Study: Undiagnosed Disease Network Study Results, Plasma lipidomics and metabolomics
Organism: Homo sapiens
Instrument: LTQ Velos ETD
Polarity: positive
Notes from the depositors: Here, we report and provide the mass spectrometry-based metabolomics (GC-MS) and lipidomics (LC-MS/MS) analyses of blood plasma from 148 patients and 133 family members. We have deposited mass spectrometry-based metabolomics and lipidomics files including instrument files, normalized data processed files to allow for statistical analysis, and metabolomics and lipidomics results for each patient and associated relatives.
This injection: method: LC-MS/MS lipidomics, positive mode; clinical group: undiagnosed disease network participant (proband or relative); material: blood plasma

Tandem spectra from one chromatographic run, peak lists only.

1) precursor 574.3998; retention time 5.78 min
377.207 Th, 6; 419.392 Th, 8; 420.345 Th, 14; 431.242 Th, 27; 451.484 Th, 13; 452.322 Th, 33; 453.306 Th, 5; 486.231 Th, 6; 487.299 Th, 100; 514.230 Th, 11; 515.263 Th, 6; 516.160 Th, 11; 523.355 Th, 4; 537.276 Th, 6; 538.582 Th, 6; 542.378 Th, 6; 555.339 Th, 13; 556.401 Th, 28; 557.299 Th, 18

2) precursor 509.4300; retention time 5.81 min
154.026 Th, 32; 339.198 Th, 5; 356.179 Th, 100; 453.108 Th, 65; 454.120 Th, 16; 478.308 Th, 29; 491.312 Th, 9

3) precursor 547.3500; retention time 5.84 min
208.995 Th, 6; 270.151 Th, 5; 295.857 Th, 6; 323.112 Th, 8; 362.254 Th, 7; 377.432 Th, 12; 418.328 Th, 8; 424.478 Th, 4; 429.186 Th, 5; 431.212 Th, 14; 441.399 Th, 6; 455.134 Th, 4; 463.037 Th, 8; 464.192 Th, 5; 465.130 Th, 7; 487.212 Th, 48; 488.327 Th, 14; 489.123 Th, 8; 503.193 Th, 6; 509.447 Th, 27; 510.122 Th, 4; 511.411 Th, 18; 515.476 Th, 6; 528.464 Th, 34; 529.366 Th, 100; 530.271 Th, 98; 538.450 Th, 28

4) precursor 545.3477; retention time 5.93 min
167.940 Th, 17; 184.118 Th, 27; 437.362 Th, 9; 463.153 Th, 16; 487.198 Th, 7; 488.121 Th, 44; 505.974 Th, 7; 509.473 Th, 23; 527.495 Th, 100; 528.544 Th, 4

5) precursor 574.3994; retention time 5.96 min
431.108 Th, 38; 486.523 Th, 9; 487.218 Th, 100; 555.312 Th, 9; 556.483 Th, 9

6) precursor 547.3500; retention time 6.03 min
317.224 Th, 5; 319.182 Th, 5; 325.011 Th, 5; 335.364 Th, 9; 371.300 Th, 6; 403.387 Th, 4; 404.956 Th, 6; 417.212 Th, 4; 433.320 Th, 6; 462.729 Th, 10; 487.265 Th, 43; 488.287 Th, 24; 489.060 Th, 9; 493.367 Th, 5; 503.327 Th, 9; 509.407 Th, 26; 511.466 Th, 19; 515.381 Th, 17; 528.540 Th, 29; 529.428 Th, 100; 530.379 Th, 86

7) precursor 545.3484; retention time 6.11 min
184.023 Th, 24; 409.053 Th, 6; 429.376 Th, 6; 460.842 Th, 6; 487.043 Th, 9; 509.498 Th, 100; 513.196 Th, 4; 526.396 Th, 14; 527.399 Th, 29; 528.275 Th, 8

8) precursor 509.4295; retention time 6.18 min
154.054 Th, 29; 356.233 Th, 100; 478.343 Th, 27; 491.343 Th, 6

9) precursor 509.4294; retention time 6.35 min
154.093 Th, 30; 356.298 Th, 100; 478.382 Th, 25; 491.327 Th, 9

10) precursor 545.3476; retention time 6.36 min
184.048 Th, 100; 185.047 Th, 15; 526.384 Th, 37; 527.329 Th, 49

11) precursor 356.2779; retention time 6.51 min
81.117 Th, 14; 104.949 Th, 5; 123.023 Th, 96; 139.993 Th, 100; 154.096 Th, 25; 185.173 Th, 5; 199.119 Th, 18; 230.112 Th, 14; 264.266 Th, 12; 274.201 Th, 5; 282.234 Th, 10; 300.147 Th, 6; 325.097 Th, 10; 338.221 Th, 11; 339.243 Th, 28

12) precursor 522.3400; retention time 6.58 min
184.073 Th, 100; 185.077 Th, 40; 186.077 Th, 28

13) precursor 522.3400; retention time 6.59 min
184.039 Th, 100; 184.999 Th, 40; 186.022 Th, 26; 503.356 Th, 16; 504.283 Th, 90

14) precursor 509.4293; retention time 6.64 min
154.089 Th, 27; 356.281 Th, 100; 478.443 Th, 29; 491.390 Th, 5

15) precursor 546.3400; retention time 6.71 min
104.107 Th, 43; 105.110 Th, 14; 167.979 Th, 11; 184.073 Th, 100; 185.077 Th, 37; 185.990 Th, 4; 186.077 Th, 24; 485.203 Th, 17; 503.212 Th, 5; 528.335 Th, 13; 546.345 Th, 43

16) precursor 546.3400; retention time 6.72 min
183.977 Th, 29; 184.987 Th, 10; 185.968 Th, 7; 485.124 Th, 15; 527.293 Th, 32; 528.269 Th, 100; 529.277 Th, 25

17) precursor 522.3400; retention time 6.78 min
184.034 Th, 36; 185.045 Th, 15; 186.057 Th, 8; 502.351 Th, 4; 503.376 Th, 40; 504.350 Th, 100

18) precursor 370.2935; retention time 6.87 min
98.104 Th, 14; 123.046 Th, 100; 154.094 Th, 44; 199.123 Th, 31; 217.153 Th, 12; 310.357 Th, 9; 339.326 Th, 7; 370.297 Th, 92

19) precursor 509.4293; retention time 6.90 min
123.065 Th, 4; 146.906 Th, 11; 154.049 Th, 28; 356.249 Th, 100; 363.252 Th, 5; 385.213 Th, 31; 478.358 Th, 29; 491.384 Th, 8

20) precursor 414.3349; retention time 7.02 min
301.141 Th, 1; 414.336 Th, 100

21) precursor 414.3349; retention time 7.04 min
97.017 Th, 6; 135.040 Th, 5; 147.001 Th, 5; 185.050 Th, 9; 186.962 Th, 5; 213.095 Th, 7; 231.191 Th, 5; 241.864 Th, 5; 273.130 Th, 11; 285.237 Th, 9; 289.193 Th, 9; 299.223 Th, 10; 301.125 Th, 10; 302.161 Th, 6; 303.235 Th, 12; 313.192 Th, 5; 314.079 Th, 6; 317.199 Th, 13; 327.304 Th, 5; 344.212 Th, 7; 354.378 Th, 10; 355.278 Th, 20; 357.202 Th, 13; 358.201 Th, 5; 379.279 Th, 7; 395.372 Th, 15; 396.223 Th, 32; 397.206 Th, 100

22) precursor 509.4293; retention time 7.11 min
146.977 Th, 5; 154.088 Th, 31; 184.038 Th, 8; 356.252 Th, 100; 385.230 Th, 9; 478.352 Th, 34; 490.280 Th, 7; 491.309 Th, 31

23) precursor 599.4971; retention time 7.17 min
184.073 Th, 7; 273.045 Th, 9; 375.132 Th, 5; 470.129 Th, 100; 517.197 Th, 5; 518.206 Th, 4; 526.231 Th, 47; 567.394 Th, 5; 581.448 Th, 22; 582.437 Th, 12

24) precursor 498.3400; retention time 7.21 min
104.107 Th, 4; 184.073 Th, 100; 185.077 Th, 43; 186.077 Th, 34; 480.334 Th, 5; 498.336 Th, 8

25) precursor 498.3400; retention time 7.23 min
184.019 Th, 96; 185.045 Th, 45; 186.027 Th, 33; 478.350 Th, 4; 479.391 Th, 13; 480.328 Th, 100

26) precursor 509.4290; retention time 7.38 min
154.107 Th, 32; 356.184 Th, 100; 451.249 Th, 4; 478.331 Th, 25; 491.427 Th, 12

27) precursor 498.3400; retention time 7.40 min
104.107 Th, 40; 105.110 Th, 12; 184.073 Th, 100; 185.076 Th, 36; 186.077 Th, 22; 480.335 Th, 8; 498.344 Th, 22

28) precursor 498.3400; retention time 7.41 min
104.037 Th, 11; 105.052 Th, 4; 184.047 Th, 40; 185.022 Th, 15; 186.026 Th, 4; 479.334 Th, 100; 480.312 Th, 44

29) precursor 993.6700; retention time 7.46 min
104.107 Th, 63; 105.110 Th, 12; 184.073 Th, 100; 185.077 Th, 20; 186.077 Th, 7; 478.329 Th, 8; 479.332 Th, 12; 480.335 Th, 8; 496.339 Th, 44; 497.343 Th, 65; 498.345 Th, 43

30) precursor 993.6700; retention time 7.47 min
478.303 Th, 12; 479.310 Th, 18; 480.304 Th, 10; 496.355 Th, 77; 497.324 Th, 100; 498.293 Th, 60; 510.319 Th, 4; 511.316 Th, 7; 512.328 Th, 5; 599.413 Th, 17; 600.423 Th, 33; 601.399 Th, 26

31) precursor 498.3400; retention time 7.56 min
104.107 Th, 46; 105.110 Th, 13; 184.073 Th, 100; 185.076 Th, 40; 186.077 Th, 30; 480.334 Th, 10; 498.344 Th, 29

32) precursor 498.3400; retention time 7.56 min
103.997 Th, 13; 105.002 Th, 6; 183.990 Th, 44; 184.980 Th, 18; 186.021 Th, 9; 478.301 Th, 5; 479.272 Th, 68; 480.238 Th, 100

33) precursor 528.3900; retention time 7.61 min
104.107 Th, 40; 150.139 Th, 21; 184.074 Th, 100; 201.904 Th, 20; 210.269 Th, 18; 213.254 Th, 17; 271.121 Th, 18; 308.761 Th, 21; 325.064 Th, 21; 330.998 Th, 19; 341.667 Th, 18; 356.776 Th, 20; 372.338 Th, 24; 378.972 Th, 19; 479.280 Th, 20; 510.207 Th, 21

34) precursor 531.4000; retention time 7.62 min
104.107 Th, 49; 105.110 Th, 14; 184.073 Th, 100; 185.077 Th, 37; 186.077 Th, 28; 513.394 Th, 19; 531.402 Th, 86

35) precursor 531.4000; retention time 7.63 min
184.000 Th, 42; 185.001 Th, 16; 185.993 Th, 8; 512.355 Th, 63; 513.330 Th, 100

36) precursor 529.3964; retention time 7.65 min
184.006 Th, 46; 185.020 Th, 8; 511.399 Th, 49; 512.394 Th, 100

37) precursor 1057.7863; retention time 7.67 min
104.107 Th, 53; 184.073 Th, 91; 511.388 Th, 18; 529.399 Th, 100

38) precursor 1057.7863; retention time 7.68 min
511.369 Th, 18; 528.605 Th, 5; 529.382 Th, 100; 543.399 Th, 8; 632.443 Th, 30

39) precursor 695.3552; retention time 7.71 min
184.120 Th, 19; 324.340 Th, 6; 327.361 Th, 9; 345.210 Th, 16; 377.807 Th, 11; 479.363 Th, 7; 485.345 Th, 12; 523.336 Th, 4; 531.157 Th, 5; 551.285 Th, 8; 552.392 Th, 10; 559.516 Th, 9; 596.416 Th, 5; 605.487 Th, 7; 607.447 Th, 9; 610.328 Th, 11; 637.575 Th, 100; 638.532 Th, 7; 663.729 Th, 9; 676.752 Th, 14; 677.664 Th, 33; 686.843 Th, 4

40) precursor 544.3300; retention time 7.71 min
104.107 Th, 42; 146.981 Th, 4; 485.263 Th, 100; 544.336 Th, 19

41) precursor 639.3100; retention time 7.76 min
394.089 Th, 7; 395.091 Th, 6; 526.182 Th, 13; 527.185 Th, 30; 582.245 Th, 21; 583.247 Th, 100; 639.311 Th, 17

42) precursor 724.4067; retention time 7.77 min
637.254 Th, 100; 706.526 Th, 4

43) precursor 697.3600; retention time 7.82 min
637.246 Th, 100; 638.207 Th, 17; 639.361 Th, 6; 659.301 Th, 8; 679.493 Th, 4

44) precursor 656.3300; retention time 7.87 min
122.054 Th, 14; 184.073 Th, 24; 185.980 Th, 13; 302.901 Th, 14; 320.656 Th, 12; 351.651 Th, 14; 451.357 Th, 13; 473.323 Th, 100; 525.142 Th, 18; 526.162 Th, 24; 553.174 Th, 14; 583.245 Th, 33; 597.316 Th, 54; 639.296 Th, 16

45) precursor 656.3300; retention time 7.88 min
597.256 Th, 11; 639.249 Th, 100

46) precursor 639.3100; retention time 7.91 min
393.087 Th, 4; 394.089 Th, 7; 395.091 Th, 7; 526.182 Th, 13; 527.185 Th, 28; 582.246 Th, 21; 583.248 Th, 100; 639.310 Th, 18

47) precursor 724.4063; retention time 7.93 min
181.136 Th, 4; 398.126 Th, 5; 445.338 Th, 7; 451.674 Th, 4; 462.821 Th, 4; 637.175 Th, 100; 639.440 Th, 10; 647.534 Th, 6; 660.448 Th, 8; 663.605 Th, 7; 665.293 Th, 10; 675.501 Th, 12; 679.441 Th, 5; 690.476 Th, 26; 692.434 Th, 10; 693.637 Th, 6; 706.023 Th, 18; 706.792 Th, 6; 707.466 Th, 13

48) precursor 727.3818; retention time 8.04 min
369.181 Th, 35; 526.148 Th, 4; 557.204 Th, 16; 613.268 Th, 76; 669.330 Th, 100

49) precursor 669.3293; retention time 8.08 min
181.026 Th, 15; 245.093 Th, 7; 283.109 Th, 11; 313.119 Th, 27; 369.182 Th, 96; 557.205 Th, 53; 613.268 Th, 100; 669.331 Th, 50

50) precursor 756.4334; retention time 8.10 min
313.119 Th, 10; 369.182 Th, 50; 557.204 Th, 25; 613.268 Th, 90; 669.331 Th, 100

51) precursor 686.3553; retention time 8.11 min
133.085 Th, 63; 184.073 Th, 97; 200.979 Th, 26; 237.953 Th, 24; 242.981 Th, 27; 255.231 Th, 100; 294.190 Th, 24; 338.688 Th, 21; 338.702 Th, 21; 343.728 Th, 30; 369.819 Th, 27; 386.212 Th, 31; 396.297 Th, 22; 440.013 Th, 28; 468.143 Th, 84; 668.431 Th, 43
